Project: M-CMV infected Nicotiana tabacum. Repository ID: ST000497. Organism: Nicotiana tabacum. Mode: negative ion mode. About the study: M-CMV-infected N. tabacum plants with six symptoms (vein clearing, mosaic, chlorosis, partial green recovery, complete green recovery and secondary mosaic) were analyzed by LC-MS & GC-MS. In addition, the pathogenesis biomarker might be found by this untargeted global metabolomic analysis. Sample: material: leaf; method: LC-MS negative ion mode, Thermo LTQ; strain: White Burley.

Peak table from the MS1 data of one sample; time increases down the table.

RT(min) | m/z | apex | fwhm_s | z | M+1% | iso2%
4.76 | 262.4 | 1.6e3 | 2 | - | - | -
4.76 | 479.6 | 1.3e3 | 5 | - | - | -
4.76 | 220.5 | 1.2e3 | 2 | - | - | -
4.76 | 261.3 | 1.2e3 | 2 | - | - | -
4.76 | 389.1 | 1.1e3 | 8 | - | - | -
4.76 | 689.2 | 1.1e3 | 7 | - | - | -
4.76 | 504.8 | 1.0e3 | 4 | - | - | -
4.76 | 96.1 | 9.9e2 | 8 | - | - | -
4.76 | 667.0 | 9.6e2 | 3 | - | - | -
4.76 | 371.5 | 8.4e2 | 5 | - | - | -
4.76 | 394.2 | 7.0e2 | 9 | - | - | -
4.77 | 376.3 | 1.8e3 | 4 | - | - | -
4.77 | 480.4 | 1.1e3 | 4 | - | - | -
4.77 | 479.2 | 1.1e3 | 7 | - | - | -
4.77 | 525.2 | 1.1e3 | 7 | - | - | -
4.77 | 631.4 | 1.0e3 | 5 | - | - | -
4.77 | 603.4 | 9.6e2 | 6 | - | - | -
4.77 | 460.6 | 9.3e2 | 3 | - | - | -
4.77 | 753.3 | 8.6e2 | 9 | - | - | -
4.77 | 421.1 | 8.5e2 | 2 | - | - | -
4.77 | 550.3 | 8.3e2 | 5 | - | - | -
4.77 | 702.0 | 7.8e2 | 5 | - | - | -
4.77 | 524.2 | 7.5e2 | 4 | - | - | -
4.78 | 395.3 | 4.2e3 | 5 | - | - | -
4.78 | 264.4 | 1.9e3 | 8 | - | - | -
4.78 | 609.2 | 1.2e3 | 3 | - | - | -
4.78 | 489.2 | 8.2e2 | 6 | - | - | -
4.78 | 651.6 | 7.4e2 | 8 | - | - | -
4.78 | 634.5 | 7.2e2 | 12 | - | - | -
4.78 | 650.5 | 7.1e2 | 14 | - | - | -
4.79 | 343.3 | 2.8e3 | 2 | 1 | 37 | -
4.79 | 709.3 | 1.3e3 | 5 | 1 | 65 | -
4.79 | 565.3 | 1.1e3 | 8 | 1 | 58 | -
4.79 | 415.3 | 9.9e2 | 5 | - | - | -
4.79 | 413.3 | 7.8e2 | 3 | - | - | -
4.79 | 196.1 | 7.6e2 | 27 | - | - | -
4.79 | 643.2 | 7.5e2 | 4 | - | - | -
4.79 | 379.1 | 7.2e2 | 11 | - | - | -
4.79 | 354.3 | 6.8e2 | 9 | - | - | -
4.79 | 498.7 | 1.7e3 | 1 | - | - | -
4.79 | 707.5 | 1.2e3 | 4 | - | - | -
4.79 | 608.7 | 9.6e2 | 6 | - | - | -
4.79 | 630.6 | 8.2e2 | 11 | - | - | -
4.79 | 316.3 | 8.1e2 | 3 | - | - | -
4.79 | 859.2 | 6.7e2 | 6 | - | - | -
4.80 | 423.3 | 3.0e3 | 2 | - | - | -
4.80 | 561.4 | 2.2e3 | 2 | 1 | 25 | -
4.80 | 315.3 | 2.1e3 | 2 | - | - | -
4.80 | 992.3 | 1.0e3 | 5 | - | - | -
4.80 | 679.2 | 7.4e2 | 4 | - | - | -
4.80 | 632.3 | 7.1e2 | 4 | - | - | -
4.80 | 611.6 | 6.9e2 | 3 | - | - | -
4.81 | 526.5 | 4.2e3 | 2 | 1 | 21 | -
4.81 | 548.8 | 3.0e3 | 2 | - | - | -
4.81 | 482.5 | 1.9e3 | 2 | - | - | -
4.81 | 672.8 | 1.6e3 | 3 | - | - | -
4.81 | 252.8 | 1.4e3 | 4 | - | - | -
4.81 | 547.0 | 7.0e2 | 10 | - | - | -
4.81 | 633.3 | 6.9e2 | 6 | - | - | -
4.81 | 581.2 | 6.9e2 | 4 | - | - | -
4.82 | 467.2 | 8.2e2 | 4 | - | - | -
4.82 | 871.7 | 7.1e2 | 3 | - | - | -
4.83 | 552.5 | 1.3e3 | 2 | - | - | -
4.83 | 508.5 | 1.2e3 | 3 | 1 | 45 | -
4.83 | 417.4 | 8.7e2 | 6 | - | - | -
4.83 | 575.3 | 3.5e3 | 2 | - | - | -
4.83 | 456.4 | 1.3e3 | 5 | 1 | 44 | -
4.83 | 690.0 | 1.2e3 | 4 | - | - | -
4.83 | 469.3 | 1.1e3 | 4 | 1 | 45 | -
4.83 | 508.2 | 1.1e3 | 4 | 1 | 50 | -
4.83 | 819.3 | 9.9e2 | 4 | - | - | -
4.83 | 670.5 | 6.7e2 | 3 | - | - | -
4.84 | 383.3 | 3.5e3 | 2 | - | - | -
4.84 | 367.1 | 1.6e3 | 2 | 1 | 28 | -
4.84 | 370.8 | 1.3e3 | 10 | - | - | -
4.84 | 618.6 | 8.8e2 | 4 | - | - | -
4.84 | 388.4 | 6.9e2 | 5 | - | - | -
4.84 | 518.5 | 6.7e2 | 7 | - | - | -
4.85 | 637.4 | 9.0e2 | 8 | - | - | -
4.85 | 352.4 | 7.2e2 | 6 | - | - | -
4.85 | 681.3 | 7.2e2 | 7 | - | - | -
4.86 | 499.3 | 2.1e3 | 2 | - | - | -
4.86 | 356.5 | 1.7e3 | 5 | - | - | -
4.86 | 387.1 | 1.5e3 | 6 | - | - | -
4.86 | 523.5 | 1.2e3 | 2 | - | - | -
4.86 | 319.4 | 1.1e3 | 3 | - | - | -
4.86 | 323.2 | 9.8e2 | 11 | - | - | -
4.86 | 622.5 | 9.8e2 | 6 | - | - | -
4.86 | 409.2 | 7.9e2 | 7 | - | - | -
4.87 | 299.3 | 3.4e3 | 2 | 1 | 34 | -
4.87 | 401.0 | 1.9e3 | 17 | - | - | -
4.87 | 645.5 | 1.8e3 | 3 | - | - | -
4.87 | 473.4 | 1.1e3 | 7 | - | - | -
4.87 | 500.7 | 1.0e3 | 9 | - | - | -
4.87 | 640.7 | 7.7e2 | 7 | - | - | -
4.87 | 491.2 | 7.2e2 | 4 | - | - | -
4.87 | 652.5 | 6.8e2 | 7 | - | - | -
4.87 | 521.4 | 3.2e3 | 3 | 1 | 31 | -
4.87 | 355.5 | 1.7e3 | 4 | - | - | -
4.87 | 282.4 | 1.6e3 | 5 | - | - | -
